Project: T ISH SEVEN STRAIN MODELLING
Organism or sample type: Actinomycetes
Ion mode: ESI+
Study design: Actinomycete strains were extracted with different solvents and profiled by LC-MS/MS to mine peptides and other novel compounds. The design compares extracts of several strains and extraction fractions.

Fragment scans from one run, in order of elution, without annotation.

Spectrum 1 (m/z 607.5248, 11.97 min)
139.0731=29
162.9292=27
257.2193=31
283.1748=26
284.2541=27
309.2841=56
310.3057=109
329.2477=32
343.0247=26
345.2505=27
416.2732=36
605.4472=33
605.5085=612
607.5266=1000

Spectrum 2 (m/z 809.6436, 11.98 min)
102.1272=107
123.0406=69
158.9634=69
167.0531=67
174.0076=70
240.1096=64
304.9756=76
309.2758=84
412.3136=83
496.2932=85
530.9333=68
677.3348=71
807.6282=149
809.6443=1000

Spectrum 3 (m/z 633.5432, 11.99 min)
138.1390=35
139.1102=30
226.9496=24
235.1000=37
280.0701=29
287.1432=25
328.9307=35
333.0435=30
333.1619=26
367.1638=29
409.2412=24
631.4528=35
631.5242=65
633.5402=1000

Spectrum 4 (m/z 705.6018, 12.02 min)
131.0103=24
167.0594=24
225.2170=23
269.1130=33
283.2634=90
311.2872=70
312.2968=23
317.1646=23
551.3613=25
574.3404=26
607.3960=33
702.5670=101
703.5884=103
705.6031=1000

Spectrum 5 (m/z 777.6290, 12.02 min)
165.0002=101
176.0650=101
225.1132=65
239.1059=63
255.2336=65
297.0837=68
335.7780=67
448.9700=95
474.2548=61
511.3629=62
623.5278=63
645.5359=104
775.6268=258
777.6371=1000

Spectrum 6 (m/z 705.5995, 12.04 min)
199.0295=9
228.2123=8
283.2647=87
284.2686=18
297.2752=19
311.2924=68
313.2955=14
477.3264=8
495.2615=11
551.3330=17
701.5652=10
702.5865=33
703.5791=24
705.5984=1000

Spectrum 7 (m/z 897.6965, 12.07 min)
158.9720=8
283.2654=50
284.2644=28
286.9832=7
311.2924=56
312.2949=32
313.3023=12
350.2458=8
375.1886=8
396.1720=7
557.1364=8
754.5156=7
760.5070=7
897.7015=1000

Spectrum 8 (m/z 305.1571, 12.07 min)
135.0636=60
138.1288=59
140.1091=72
149.0737=51
181.0053=56
199.1154=52
201.0371=62
212.2365=50
239.0852=73
249.0813=46
288.2759=63
303.1414=150
303.2026=47
305.1575=1000

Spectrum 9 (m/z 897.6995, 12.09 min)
99.0844=8
158.1293=7
158.9634=8
224.1099=7
281.0047=9
283.2660=52
284.2686=40
285.2656=13
311.2927=38
312.2954=63
315.1578=7
550.2958=8
894.7133=10
897.6985=1000

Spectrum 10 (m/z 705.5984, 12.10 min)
283.2625=28
311.2933=39
312.2975=13
703.5908=5
705.5989=1000

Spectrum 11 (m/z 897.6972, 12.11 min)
133.0807=6
184.8867=6
283.2647=46
284.2672=29
285.2704=22
311.2570=5
311.2973=53
312.2935=36
326.8603=6
397.0102=6
437.1814=5
483.0443=6
894.7253=6
897.6982=1000

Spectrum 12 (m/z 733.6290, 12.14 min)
190.9059=35
213.1913=32
277.0126=34
304.9832=32
312.2988=79
396.1385=32
461.7296=36
519.3251=35
567.2048=32
662.6106=96
663.6171=91
731.6002=56
731.6476=40
733.6281=1000

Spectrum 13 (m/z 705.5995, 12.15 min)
283.2642=24
284.2681=9
311.2962=24
312.2975=12
705.6008=1000

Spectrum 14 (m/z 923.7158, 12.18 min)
110.1005=16
112.1185=14
151.1448=12
220.1189=19
227.1164=16
309.2768=62
310.2843=88
311.2907=61
312.2966=46
423.8466=13
584.3430=16
919.7509=13
922.0347=13
923.7200=1000

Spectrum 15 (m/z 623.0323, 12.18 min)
289.9449=173
331.9541=101
351.9612=78
393.9716=211
413.9713=151
415.9731=105
455.9867=253
457.9841=81
475.9912=252
477.9908=392
478.9856=83
540.0051=1000
558.0151=297
623.0299=883

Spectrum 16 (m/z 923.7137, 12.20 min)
248.0953=18
278.1455=15
283.2649=43
294.9409=25
309.2764=44
310.2791=28
311.2952=62
312.2975=65
338.3080=15
538.9810=14
548.0018=14
919.7997=16
922.0136=41
923.7177=1000

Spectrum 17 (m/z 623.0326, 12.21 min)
287.9424=113
351.9673=141
373.9651=112
393.9722=341
413.9751=156
415.9701=202
455.9860=211
475.9966=312
477.9877=405
478.9908=96
540.0059=998
541.0028=148
558.0150=464
623.0300=1000

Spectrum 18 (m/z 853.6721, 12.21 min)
164.9138=29
184.8857=25
187.1047=25
193.0411=26
226.9592=28
256.1253=25
283.2580=34
332.9813=33
374.8803=31
418.7029=26
524.8255=28
645.5490=26
656.7665=25
853.6735=1000

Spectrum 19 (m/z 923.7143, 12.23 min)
149.1338=31
158.9627=58
218.9210=45
226.9515=116
242.9271=62
309.2782=81
310.2877=70
311.2904=34
312.0453=52
312.3042=53
336.9321=36
430.9001=34
921.9974=32
923.7177=1000

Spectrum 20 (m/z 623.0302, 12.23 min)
226.9534=195
245.9400=141
331.9543=137
351.9596=178
393.9689=193
413.9786=280
415.9712=143
455.9882=267
475.9958=178
477.9889=360
540.0073=945
541.0064=126
558.0175=382
623.0316=1000

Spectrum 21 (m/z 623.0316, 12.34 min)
287.9457=72
289.9413=93
331.9521=110
351.9597=134
393.9714=267
413.9752=121
415.9731=116
455.9859=232
475.9939=243
477.9900=424
540.0067=1000
541.0092=166
558.0174=254
623.0333=949

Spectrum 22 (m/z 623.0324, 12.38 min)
289.9440=62
331.9543=130
351.9615=96
393.9719=239
413.9753=145
415.9714=163
455.9872=214
457.9848=84
475.9956=257
477.9906=474
540.0070=1000
541.0079=126
558.0179=310
623.0318=989

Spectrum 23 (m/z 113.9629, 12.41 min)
97.9524=407
100.9517=415
101.9518=600
103.9476=593
104.9546=1000
106.9482=400
108.0636=319
109.0626=348

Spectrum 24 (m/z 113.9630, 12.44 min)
97.9506=869
100.9550=854
102.9513=387
103.9390=643
104.9470=365
106.9430=525
107.0571=1000
107.9427=723

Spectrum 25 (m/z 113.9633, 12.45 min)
94.9409=490
98.0100=894
100.9565=971
103.0490=769
108.0673=1000

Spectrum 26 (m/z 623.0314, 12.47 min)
289.9428=67
331.9543=108
351.9607=90
393.9708=195
413.9758=134
415.9710=144
455.9872=162
457.9823=63
475.9927=248
477.9875=406
540.0048=1000
541.0073=101
558.0146=330
623.0317=857

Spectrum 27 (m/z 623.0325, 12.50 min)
287.9468=57
289.9437=54
331.9548=122
351.9583=79
393.9705=200
413.9770=129
415.9717=140
455.9882=202
475.9938=215
477.9901=353
540.0054=1000
541.0081=121
558.0160=327
623.0308=984

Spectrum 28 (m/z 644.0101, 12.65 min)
125.9895=78
158.9263=73
176.0676=72
242.9506=70
250.9419=89
266.9116=94
274.9526=72
396.9250=84
533.6697=88
540.1229=81
602.0268=169
622.0319=196
635.5539=151
644.0107=1000

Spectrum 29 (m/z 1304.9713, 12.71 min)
582.0328=174
602.0270=77
622.0336=277
663.9583=70
681.9609=235
682.9573=77
683.9506=252
685.9544=123
701.9636=1000
702.9758=228
703.9583=382
711.9543=90
713.9536=88
724.9810=77

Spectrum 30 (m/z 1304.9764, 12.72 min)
266.9261=48
562.0140=86
582.0118=86
602.0224=98
622.0302=109
663.9426=74
681.9553=85
683.9546=279
685.9520=197
701.9605=1000
702.9671=198
703.9619=432
704.9614=91
711.9550=105

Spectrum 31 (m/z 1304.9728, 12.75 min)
250.9362=58
270.9633=70
282.8828=104
582.0231=153
602.0247=137
622.0298=153
681.9604=126
683.9521=296
684.9605=74
685.9599=126
701.9608=1000
702.9655=147
703.9610=586
711.9683=134

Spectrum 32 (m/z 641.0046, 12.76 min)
236.8845=226
266.9134=387
279.9343=271
291.9691=293
440.8109=226
462.7272=218
463.6770=304
472.3901=320
529.6748=278
568.7412=248
602.0223=1000
603.0208=421
622.0363=470
623.0194=244

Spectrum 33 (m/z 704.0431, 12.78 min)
133.9712=79
145.0148=100
215.9270=65
269.9569=61
371.9849=79
396.9602=87
430.0081=68
548.1299=73
565.0656=65
582.8972=71
602.0319=155
622.0408=303
644.0203=1000
645.0258=141

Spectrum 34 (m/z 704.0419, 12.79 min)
250.8861=69
335.3695=84
359.7756=74
360.8522=71
503.1429=73
549.9424=90
602.0145=155
610.8397=107
612.6747=79
621.8477=82
622.0212=74
644.0104=1000
644.9993=149
665.9792=108

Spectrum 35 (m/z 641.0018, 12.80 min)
266.9110=287
283.9234=188
337.8054=183
347.9141=186
464.7495=212
511.3322=197
514.7120=188
523.4258=333
532.7733=255
578.8821=197
583.6646=186
602.0166=1000
622.0222=290
641.0109=325

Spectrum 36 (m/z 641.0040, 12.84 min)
125.9828=102
134.9812=115
266.9124=187
336.9586=138
378.8872=100
396.8213=126
440.7355=104
466.7582=116
474.7605=129
519.9592=126
540.0060=182
540.8447=132
602.0237=1000
622.0704=107

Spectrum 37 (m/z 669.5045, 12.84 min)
283.8789=24
477.9924=37
498.9079=23
511.7618=26
521.0144=29
540.0043=178
548.8857=32
576.2385=30
582.0172=43
602.0242=64
622.0297=1000
623.0349=144
630.4981=34
641.5239=27

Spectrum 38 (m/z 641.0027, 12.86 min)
178.9677=112
204.9761=145
291.9692=136
372.1538=117
392.3802=141
496.8450=117
518.0144=134
599.9618=131
600.6907=141
602.0229=1000
603.0218=250
603.0715=143
608.6703=148
623.0316=162

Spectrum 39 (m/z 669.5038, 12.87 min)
168.9510=29
183.9575=22
197.1258=36
461.8651=24
517.9940=26
539.9998=117
582.0139=30
598.5906=26
602.0223=77
621.9459=27
622.0314=1000
623.0266=129
624.0492=39
629.5038=26

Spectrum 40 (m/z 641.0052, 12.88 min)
258.9061=213
284.9265=233
340.2419=209
386.7225=209
434.4441=324
450.7711=209
455.9915=251
540.0042=289
541.0300=261
581.9933=237
582.0157=268
602.0215=1000
603.0167=282
622.0192=244

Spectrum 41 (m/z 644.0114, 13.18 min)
215.0341=91
311.0051=145
317.0555=71
382.9808=71
387.0808=71
393.9650=73
418.0039=87
472.8001=75
517.9998=77
521.9911=88
564.7592=72
602.0208=136
622.0145=71
644.0110=1000

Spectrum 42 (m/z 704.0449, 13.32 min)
151.9787=75
336.9402=58
351.9666=95
381.9595=58
463.0523=80
469.2576=60
501.9799=67
602.0232=309
624.0172=64
644.0101=1000
645.0095=405
645.0627=71
645.8655=89
686.9933=72

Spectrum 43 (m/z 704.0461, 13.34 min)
236.0060=60
243.0821=60
264.9107=73
372.7802=57
496.7895=83
579.8574=58
596.9695=60
602.0352=118
622.0281=109
644.0137=1000
645.0138=275
646.0037=61
685.9908=92
698.9891=66

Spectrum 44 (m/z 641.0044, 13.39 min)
351.0414=128
414.9482=194
477.9965=140
494.7925=160
562.7542=136
602.0198=1000
603.0433=111

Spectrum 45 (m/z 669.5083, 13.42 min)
133.9659=59
267.9372=90
391.9606=51
468.8555=71
527.1157=56
539.9838=129
558.0145=107
563.8893=63
602.0376=69
603.0317=109
622.0319=1000
623.0150=170
623.0415=145
638.9507=56

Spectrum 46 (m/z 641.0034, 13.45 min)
288.9223=182
337.9126=162
360.8387=158
386.8768=175
438.0576=172
539.9913=323
582.0250=248
583.8329=152
600.7669=208
601.8900=198
602.0239=1000
603.0258=175
622.0365=158
622.3135=158

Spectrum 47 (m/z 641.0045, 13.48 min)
133.9671=248
340.1267=186
396.8893=171
401.9480=213
422.9249=202
430.8665=248
457.2139=182
542.9943=202
602.0283=1000
603.0222=171
617.7151=221
622.0259=240
623.0327=194
641.0089=624

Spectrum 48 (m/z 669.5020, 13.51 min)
205.9616=86
220.0431=66
244.9836=67
248.9830=96
291.9375=76
350.8908=81
414.2260=63
500.8256=71
540.0030=330
541.0042=86
602.0383=165
622.0269=1000
623.0339=375
624.0350=120

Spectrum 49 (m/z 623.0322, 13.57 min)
289.9436=84
331.9536=150
351.9599=95
393.9718=242
413.9772=140
415.9737=146
455.9863=199
457.9840=59
475.9940=251
477.9897=432
540.0067=1000
541.0091=112
558.0188=314
623.0334=863

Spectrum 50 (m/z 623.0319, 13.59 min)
289.9442=76
331.9536=133
351.9595=81
393.9711=240
413.9764=150
415.9726=147
455.9872=224
457.9820=73
475.9938=237
477.9898=387
540.0073=1000
541.0109=122
558.0171=323
623.0327=818

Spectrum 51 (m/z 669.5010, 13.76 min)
109.1016=85
338.0156=55
342.9231=58
346.8921=54
475.9863=58
485.1060=79
518.0214=62
520.0150=61
521.0034=68
540.0085=104
602.0192=178
622.0243=1000
623.0277=365
659.9758=57
